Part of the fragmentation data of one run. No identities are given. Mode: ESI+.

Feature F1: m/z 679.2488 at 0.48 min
150.051   40
211.956   48
233.115   43
337.103   604
338.107   63
365.135   999
366.136   221
368.138   35
393.042   41
496.032   36
515.214   43
546.766   36
570.400   40
572.729   36

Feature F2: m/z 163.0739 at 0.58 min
93.072   58
97.104   39
103.053   238
105.033   234
112.094   44
119.074   40
120.079   999
123.016   44
123.080   39
131.048   68
134.042   37
142.062   44
161.099   42
163.074   487

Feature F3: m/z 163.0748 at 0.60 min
91.057   37
102.979   37
103.053   205
105.032   213
106.036   38
119.068   34
120.079   999
132.026   43
141.046   46
144.043   42
149.058   90
153.049   37
161.033   50
163.075   443

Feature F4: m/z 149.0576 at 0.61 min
103.051   83
104.057   54
105.033   276
106.039   64
111.046   51
120.022   61
120.076   54
128.019   90
131.016   56
131.045   88
131.070   61
137.020   51
147.060   51
149.059   999

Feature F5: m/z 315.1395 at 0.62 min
105.033   113
106.036   33
125.059   35
145.052   33
149.059   999
150.063   171
151.064   38
177.089   101
178.092   45
209.086   35
262.979   35
265.814   36
299.127   36
312.965   36

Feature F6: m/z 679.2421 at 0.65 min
163.075   52
259.089   52
259.999   52
337.103   581
338.110   169
339.108   138
365.135   999
366.138   434
367.130   52
367.157   55
518.486   50
519.478   55
568.995   52
582.164   52

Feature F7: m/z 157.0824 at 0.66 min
99.044   50
106.989   48
109.029   48
110.069   46
111.044   50
111.086   52
123.077   46
141.089   114
145.061   48
153.066   60
155.034   72
155.067   118
155.102   52
157.083   999

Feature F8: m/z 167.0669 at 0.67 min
91.054   42
103.054   147
107.907   17
118.064   20
119.087   16
120.080   999
120.119   20
121.084   93
125.055   24
131.046   27
137.032   17
149.059   52
165.097   18
167.069   59

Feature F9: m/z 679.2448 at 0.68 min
149.061   41
228.244   37
273.953   38
275.093   38
337.103   701
338.108   137
365.023   45
365.133   999
366.137   197
367.142   78
386.041   40
411.063   37
457.959   33
499.953   38

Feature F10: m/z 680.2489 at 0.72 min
183.068   57
197.075   64
337.103   564
338.107   130
365.134   999
366.137   316
367.130   88
369.110   50
404.947   48
409.472   53
479.122   44
527.653   57
534.971   70
550.025   44

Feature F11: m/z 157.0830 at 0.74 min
96.969   64
97.027   72
99.055   64
101.060   72
110.072   147
113.098   64
124.030   70
132.079   70
137.020   107
139.043   78
141.090   94
155.030   129
155.104   110
157.082   999

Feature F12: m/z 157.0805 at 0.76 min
99.083   77
113.058   230
113.963   84
114.063   84
115.966   105
120.087   80
128.023   98
131.071   84
137.018   77
139.078   87
141.052   119
155.033   171
155.107   87
157.083   999

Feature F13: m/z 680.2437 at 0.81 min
105.033   55
177.119   61
301.007   46
323.066   42
335.097   44
337.103   636
338.105   211
339.105   68
365.134   999
366.139   264
367.140   59
371.934   49
409.038   48
415.047   51

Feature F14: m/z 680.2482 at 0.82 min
195.977   32
201.019   32
231.288   40
262.879   40
286.940   35
335.162   39
337.105   383
338.106   108
363.846   34
365.134   999
366.140   163
368.954   34
407.010   39
667.206   35

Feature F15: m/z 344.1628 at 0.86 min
104.019   36
105.032   472
106.033   40
122.965   41
157.082   36
158.989   40
163.074   999
164.077   102
189.127   41
217.021   41
229.935   43
279.955   47
289.938   58
293.211   40

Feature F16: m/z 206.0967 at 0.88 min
91.053   71
115.054   78
117.056   154
118.063   183
130.064   75
132.079   80
142.062   99
143.071   129
144.079   112
146.059   296
157.082   39
170.062   60
188.069   999
189.073   120

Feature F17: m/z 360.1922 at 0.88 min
105.033   442
106.032   33
140.048   41
163.074   999
163.129   32
164.077   138
164.924   38
171.106   32
191.112   30
194.898   30
199.061   32
199.092   54
230.083   36
245.190   36

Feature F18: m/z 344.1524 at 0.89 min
105.033   745
106.038   82
110.070   53
163.075   999
164.078   222
165.080   53
181.046   53
183.099   137
191.062   55
202.035   46
225.077   48
229.002   46
241.108   55
250.977   73

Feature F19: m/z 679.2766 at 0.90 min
135.003   77
215.030   67
254.042   60
300.983   63
316.121   51
337.104   537
338.105   149
343.841   55
365.134   999
366.139   224
389.903   53
411.785   53
516.555   72
534.599   65

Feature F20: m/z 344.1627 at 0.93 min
105.032   321
106.036   44
107.037   25
157.082   25
163.075   999
164.078   182
172.125   25
183.098   91
184.103   30
205.099   35
225.005   25
239.237   36
269.056   25
292.028   29

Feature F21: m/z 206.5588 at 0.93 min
115.053   93
118.063   231
133.087   37
142.064   61
143.072   92
144.079   43
145.082   40
146.060   253
147.065   34
170.058   48
188.070   999
189.072   167
192.078   35
195.048   51

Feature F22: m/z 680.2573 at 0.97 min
337.103   545
337.945   60
338.109   137
362.195   53
364.966   50
365.134   999
365.198   50
366.138   355
366.239   60
367.140   118
368.144   50
381.100   58
390.971   65
506.035   50

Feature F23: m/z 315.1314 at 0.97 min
105.033   310
106.033   94
123.042   66
132.101   59
149.058   999
150.060   98
157.080   190
177.085   143
221.006   54
243.059   56
279.233   52
286.055   52
295.093   56
297.091   56

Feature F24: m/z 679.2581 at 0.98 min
217.073   27
268.974   27
317.136   23
335.224   24
337.102   545
337.153   25
338.106   85
339.109   27
365.134   999
366.137   213
381.240   23
436.231   37
548.111   27
598.506   28

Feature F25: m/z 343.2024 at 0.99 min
105.032   459
106.036   41
122.980   34
133.061   34
163.075   999
164.078   139
165.076   54
167.019   34
177.092   38
183.097   142
221.122   42
256.083   41
277.068   34
291.091   36

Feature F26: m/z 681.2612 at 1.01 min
160.993   55
337.104   682
338.109   199
339.047   53
340.122   58
365.136   999
366.140   384
367.138   96
487.001   50
510.541   55
522.687   50
525.058   62
543.036   60
579.152   53

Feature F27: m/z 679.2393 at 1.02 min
181.086   41
291.172   42
302.849   46
321.039   48
336.970   41
337.104   858
338.107   162
339.107   73
350.959   42
365.135   999
366.135   406
407.175   42
410.991   50
419.967   44

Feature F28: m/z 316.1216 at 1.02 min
100.956   44
105.033   140
149.059   999
150.063   98
153.046   40
157.083   134
159.074   38
177.086   65
179.042   44
184.953   42
204.032   40
273.026   40
279.194   40
299.172   42

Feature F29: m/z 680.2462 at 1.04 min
123.040   45
138.945   53
194.809   62
213.035   58
337.102   754
338.104   158
344.785   47
365.134   999
365.198   47
366.139   205
367.136   49
487.316   51
520.544   53
554.459   56

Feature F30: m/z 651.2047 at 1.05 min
239.945   38
242.115   57
268.003   59
278.964   42
291.033   49
333.171   40
337.049   42
337.103   999
338.109   172
365.130   111
385.026   40
478.482   47
479.945   42
519.505   45

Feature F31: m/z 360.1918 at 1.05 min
104.942   28
105.011   27
105.033   204
157.069   30
163.074   999
164.079   160
177.089   33
183.106   37
205.089   31
228.094   28
239.087   31
257.086   40
321.264   30
343.096   30

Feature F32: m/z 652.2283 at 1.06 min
242.982   61
251.090   64
307.143   85
309.133   61
335.180   56
337.103   999
338.104   152
339.110   179
365.128   85
511.051   59
555.007   67
557.027   69
559.004   59
577.688   64

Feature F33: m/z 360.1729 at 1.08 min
105.032   266
106.036   34
115.052   34
159.101   32
163.074   999
164.078   162
183.098   54
186.093   34
205.098   34
208.937   38
235.006   32
247.131   35
273.052   35
290.071   34

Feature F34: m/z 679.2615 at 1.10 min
165.075   54
179.000   51
187.017   47
218.114   54
268.117   56
337.104   691
338.103   93
339.117   49
365.134   999
365.190   51
366.137   350
367.141   56
462.536   54
676.616   54

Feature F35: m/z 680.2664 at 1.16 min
149.061   49
164.080   56
235.967   41
249.056   41
282.896   41
336.248   47
337.103   490
338.111   113
365.135   999
366.138   189
367.135   49
511.979   43
512.015   41
545.089   37

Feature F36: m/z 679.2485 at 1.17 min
241.027   51
334.206   51
337.105   381
338.106   148
339.108   53
365.134   999
365.199   48
366.140   212
367.138   74
373.062   48
384.847   53
432.961   55
525.531   53
537.586   53

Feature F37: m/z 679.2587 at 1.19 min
163.078   42
188.040   48
199.994   40
244.058   46
335.013   38
337.105   524
338.108   138
365.135   999
366.138   311
471.161   50
486.075   44
516.058   58
541.095   42
612.664   42

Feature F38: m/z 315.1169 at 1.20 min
105.033   306
106.035   67
149.059   999
150.063   56
157.083   219
158.010   45
163.073   46
183.095   72
217.076   45
219.192   45
246.016   39
279.230   41
297.156   45
313.161   41

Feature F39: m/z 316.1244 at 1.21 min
105.032   257
105.054   54
106.036   84
137.999   47
141.128   45
149.059   999
150.063   142
154.054   56
157.083   201
166.072   47
177.094   132
225.044   95
255.114   47
268.104   50

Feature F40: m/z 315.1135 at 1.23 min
105.033   376
106.037   49
132.078   47
149.059   999
150.062   119
157.083   148
158.075   72
177.090   69
185.126   65
205.982   58
231.950   47
232.972   54
250.084   52
262.096   69

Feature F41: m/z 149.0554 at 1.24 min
98.988   46
100.988   38
105.033   182
106.034   39
110.982   36
118.046   43
121.100   36
126.044   41
130.002   41
132.005   46
132.044   38
137.046   50
147.068   48
149.059   999

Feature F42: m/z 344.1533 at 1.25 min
105.032   560
106.037   114
149.059   64
163.030   64
163.074   999
164.078   247
174.995   66
180.089   64
183.099   422
209.127   66
237.139   61
251.088   72
252.097   61
262.096   72

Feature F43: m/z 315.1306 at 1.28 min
105.033   218
115.088   23
149.030   26
149.059   999
149.880   23
150.062   119
157.082   142
177.089   69
183.099   54
197.019   24
255.114   25
295.083   24
300.177   26
308.158   30

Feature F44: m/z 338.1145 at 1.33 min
115.013   202
130.060   255
131.045   213
137.130   213
153.051   202
158.113   223
181.083   638
183.100   999
245.100   213
248.091   234
257.244   223
258.245   223
271.117   255
279.194   308

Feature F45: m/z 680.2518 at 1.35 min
195.007   37
203.240   40
335.231   46
337.104   478
338.112   70
349.013   37
365.135   999
366.139   132
367.136   38
383.109   42
393.116   44
519.501   42
520.181   42
556.896   40

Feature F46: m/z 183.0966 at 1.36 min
96.969   55
97.069   47
97.967   203
111.078   51
113.962   141
117.979   49
125.108   57
131.061   59
141.961   133
159.966   117
165.088   178
167.104   49
181.081   207
183.099   999

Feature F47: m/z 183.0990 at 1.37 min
97.067   62
97.967   171
109.964   62
122.104   65
123.042   79
137.097   62
141.958   70
155.072   67
156.012   70
167.103   98
169.166   65
174.055   70
181.081   146
183.098   999

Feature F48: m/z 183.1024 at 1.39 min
97.968   951
111.044   428
125.062   412
126.008   349
129.024   381
141.957   555
144.958   397
151.039   587
151.068   381
155.070   397
159.968   650
165.087   587
170.052   460
181.082   999

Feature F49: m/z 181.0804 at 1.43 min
108.961   512
116.977   536
121.966   634
123.082   512
125.060   609
133.026   512
141.958   828
149.968   536
151.068   560
159.969   999
163.030   707
165.086   487
166.088   560
179.071   487

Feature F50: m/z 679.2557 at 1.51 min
105.037   52
197.005   52
226.275   48
337.100   540
338.106   197
339.106   69
365.134   999
365.897   46
366.136   295
431.898   52
460.549   46
516.971   46
565.478   52
574.100   63

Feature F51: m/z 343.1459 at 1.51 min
105.033   405
106.036   92
112.971   38
127.037   36
163.074   999
164.078   181
182.085   43
183.097   111
185.045   41
185.116   53
191.010   43
306.176   38
321.217   38
341.180   38

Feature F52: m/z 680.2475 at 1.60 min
111.044   56
164.917   45
183.092   47
228.987   41
273.006   41
323.012   43
329.187   45
337.104   682
338.105   96
339.109   47
365.133   999
366.139   193
449.022   47
533.515   43

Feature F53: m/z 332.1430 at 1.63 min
105.032   144
149.059   999
150.064   101
177.005   51
201.089   39
218.940   47
237.108   53
263.085   43
270.094   41
296.184   47

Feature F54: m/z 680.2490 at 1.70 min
181.201   53
283.030   53
283.084   63
337.103   941
337.233   63
338.107   180
339.101   60
365.133   999
366.138   450
367.148   118
383.113   53
527.439   58
541.535   60
618.085   63

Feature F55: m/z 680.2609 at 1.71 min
163.091   54
257.010   52
337.104   880
338.105   173
341.059   52
345.043   54
365.134   999
365.190   52
366.076   54
366.136   415
367.134   82
367.256   54
414.991   54
537.135   62

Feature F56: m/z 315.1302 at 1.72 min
105.033   232
106.035   34
149.059   999
150.063   134
163.086   37
167.078   35
168.036   39
177.090   66
177.113   35
178.088   34
215.033   39
236.087   43
263.098   37
281.144   43

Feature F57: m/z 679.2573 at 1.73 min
197.015   58
313.212   41
337.105   689
338.106   182
345.043   46
365.135   999
366.138   213
367.130   120
376.045   43
393.089   52
503.053   41
506.067   41
518.229   41
607.744   45

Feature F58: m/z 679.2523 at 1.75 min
144.932   40
270.107   46
335.377   46
337.102   381
338.106   71
339.103   44
365.061   48
365.135   999
366.137   236
367.147   83
373.043   44
389.032   42
465.002   42
664.543   57

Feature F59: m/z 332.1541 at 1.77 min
105.032   136
105.070   67
106.035   97
149.059   999
150.061   228
151.062   57
151.097   59
159.089   52
165.087   64
189.037   52
197.058   52
253.013   86
253.180   55
315.100   57

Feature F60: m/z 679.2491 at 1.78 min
194.993   43
267.021   41
283.067   41
299.055   45
337.102   946
338.104   178
344.076   45
365.135   999
365.673   41
366.135   370
367.142   47
413.275   51
455.159   47
475.109   43

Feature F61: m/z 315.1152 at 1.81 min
99.041   46
105.033   304
149.059   999
150.063   51
151.039   49
151.065   101
153.049   51
154.931   55
168.025   49
169.053   46
177.088   99
179.138   60
290.287   57
291.081   46

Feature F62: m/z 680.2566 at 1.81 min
174.900   34
335.144   28
337.103   816
338.108   100
339.111   40
341.184   27
346.034   27
365.134   999
366.139   255
367.137   88
383.137   27
387.958   28
498.093   30
598.098   28

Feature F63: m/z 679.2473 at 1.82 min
204.080   28
243.103   34
255.082   28
337.103   484
337.151   29
338.105   165
341.173   28
365.135   999
366.138   218
390.107   28
391.050   28
453.075   33
468.253   29
599.674   30

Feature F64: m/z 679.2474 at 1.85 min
149.059   37
188.070   39
204.072   39
211.002   60
223.084   43
256.975   51
269.101   39
337.105   632
338.111   120
365.134   999
366.139   240
367.154   101
441.082   39
515.661   56

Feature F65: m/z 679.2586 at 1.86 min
141.010   71
181.099   63
316.981   63
337.103   616
338.108   132
339.106   104
363.020   61
365.134   999
366.138   398
367.141   127
407.167   63
527.023   63
583.053   71
600.244   63

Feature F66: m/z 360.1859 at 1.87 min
105.032   482
106.034   101
163.074   999
164.077   165
164.111   62
177.042   74
181.054   57
199.056   54
201.072   57
250.077   62
276.053   57
299.254   57
343.152   170
345.165   64

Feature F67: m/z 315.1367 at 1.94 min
95.046   57
105.032   233
106.037   94
110.070   55
118.078   57
149.059   999
150.061   98
169.045   55
171.098   57
177.092   159
215.129   57
240.047   57
255.120   55
286.106   65

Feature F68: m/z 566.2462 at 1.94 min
201.137   75
202.108   75
207.090   78
223.095   85
225.088   75
225.108   175
285.027   72
325.124   78
337.098   141
365.133   999
366.139   160
367.124   144
449.178   72
512.735   91

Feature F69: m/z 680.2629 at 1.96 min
105.031   38
139.033   40
147.046   36
232.153   41
252.997   38
323.913   35
337.102   479
338.113   78
339.110   36
365.135   999
366.138   259
367.130   52
554.543   40
581.196   41

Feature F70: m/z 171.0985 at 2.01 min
109.027   80
111.007   23
112.010   22
112.049   23
121.050   23
125.057   23
126.028   41
141.054   244
151.038   46
153.086   29
158.072   26
167.044   23
169.048   109
171.099   999

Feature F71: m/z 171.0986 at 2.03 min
109.029   33
109.098   24
110.007   13
111.008   17
125.061   15
126.030   45
127.032   20
141.054   176
143.057   27
151.040   13
151.075   23
152.042   13
169.049   139
171.098   999

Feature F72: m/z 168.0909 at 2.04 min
108.025   103
109.029   158
109.061   143
111.007   228
126.030   327
131.107   301
139.074   107
141.054   599
149.116   999
150.120   169
151.074   154
151.122   110
159.084   107
168.092   239

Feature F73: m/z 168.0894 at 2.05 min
109.027   70
111.007   388
117.014   78
117.088   120
121.045   73
125.059   187
126.030   399
131.106   120
132.065   75
141.054   603
149.116   999
151.078   73
166.055   75
168.090   432

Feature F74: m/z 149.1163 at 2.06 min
101.008   295
105.032   999
106.035   794
106.061   243
108.025   346
110.973   269
112.046   307
113.058   256
113.962   282
117.092   346
121.026   397
121.050   269
131.084   256
132.003   256

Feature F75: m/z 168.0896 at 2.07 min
103.040   81
109.030   87
111.006   524
117.090   343
125.059   217
126.031   136
127.036   133
131.103   298
132.108   94
141.054   255
144.041   87
149.116   999
150.118   213
168.090   420

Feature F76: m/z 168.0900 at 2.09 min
111.006   193
112.049   110
117.091   311
125.058   171
126.027   215
131.106   99
132.063   83
141.054   91
146.047   77
148.071   80
149.117   999
150.117   275
151.038   121
168.091   396

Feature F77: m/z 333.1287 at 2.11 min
105.032   356
105.911   79
122.034   158
123.043   178
137.058   497
140.060   73
149.058   999
150.059   96
166.947   73
167.069   301
197.080   93
205.101   73
239.093   73
275.076   76

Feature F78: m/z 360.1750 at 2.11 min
86.872   60
105.031   328
134.081   64
163.074   999
164.077   207
167.069   87
171.101   93
172.033   52
181.048   166
208.061   60
211.101   62
323.681   56
343.103   93
343.150   185

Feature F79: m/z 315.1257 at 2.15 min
105.032   422
135.116   82
137.060   76
149.058   999
150.062   280
153.017   88
177.089   88
185.077   82
193.076   79
215.097   76
227.092   79
243.060   85
251.094   82
283.092   88

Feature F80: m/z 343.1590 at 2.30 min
105.033   574
107.087   54
133.085   76
163.074   999
164.077   231
165.081   54
187.022   57
188.062   64
202.037   66
203.025   73
223.098   64
285.108   66
327.195   184
328.204   57

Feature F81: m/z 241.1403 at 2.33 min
131.085   150
132.102   304
141.093   157
149.094   161
149.131   113
163.074   161
177.091   157
181.047   121
195.104   143
197.126   402
225.107   132
239.084   190
239.124   282
241.140   999

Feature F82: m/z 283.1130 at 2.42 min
125.093   179
149.061   193
168.072   179
175.145   200
176.125   193
203.104   179
216.206   172
225.039   186
234.005   186
241.880   172
265.143   255
266.136   276
281.133   764
283.115   999

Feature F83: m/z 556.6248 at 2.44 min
159.104   157
215.139   999
216.145   188
217.061   125
301.105   121
337.110   125
345.099   118
347.148   360
348.151   145
352.158   118
365.135   227
366.133   157
377.160   141
556.626   787

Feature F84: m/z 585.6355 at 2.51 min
106.048   21
110.073   20
129.100   53
213.162   20
221.075   32
229.113   19
241.108   23
253.091   22
338.103   18
352.162   20
365.132   32
413.249   19
471.243   18
585.634   999

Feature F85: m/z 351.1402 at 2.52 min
123.093   73
144.100   73
161.096   88
172.096   94
183.084   76
185.061   73
205.121   70
256.026   82
263.115   79
304.151   76
320.057   76
344.235   88
349.129   82
351.139   999

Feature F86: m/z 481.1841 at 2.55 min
133.051   168
137.058   999
138.063   185
194.070   228
225.089   285
273.110   146
285.112   360
297.110   318
309.116   150
315.122   878
317.127   143
336.087   132
338.102   146
451.172   182

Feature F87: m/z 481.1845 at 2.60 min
122.037   252
137.059   999
138.063   199
147.046   99
223.069   131
239.066   129
283.094   102
285.107   160
297.112   179
298.116   126
315.121   987
316.124   242
317.126   114
463.174   107

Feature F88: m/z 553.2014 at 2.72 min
151.040   80
181.050   109
186.127   134
214.072   65
239.081   77
269.163   65
307.149   89
337.101   999
338.108   266
339.112   129
365.133   206
366.133   80
377.217   67
551.173   67

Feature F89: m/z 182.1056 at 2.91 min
101.096   16
107.069   109
108.072   15
129.020   12
131.037   17
147.031   14
149.047   14
154.073   26
163.132   999
164.134   78
165.138   12
167.058   11
182.106   347

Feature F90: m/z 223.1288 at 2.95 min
107.071   90
111.082   52
133.109   52
143.107   56
151.073   94
160.075   54
163.135   171
185.102   58
186.088   61
205.126   63
214.120   209
219.096   52
221.069   54
223.129   999

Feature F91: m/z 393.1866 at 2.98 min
110.971   55
143.114   60
148.051   55
150.029   58
156.985   60
167.107   58
177.055   60
185.113   60
211.060   58
233.082   118
264.136   82
313.155   58
391.168   70
393.187   999

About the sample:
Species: Homo sapiens
Acquired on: maXis
Preparation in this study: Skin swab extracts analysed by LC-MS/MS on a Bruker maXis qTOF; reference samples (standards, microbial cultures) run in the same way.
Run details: material: skin swab
Dataset: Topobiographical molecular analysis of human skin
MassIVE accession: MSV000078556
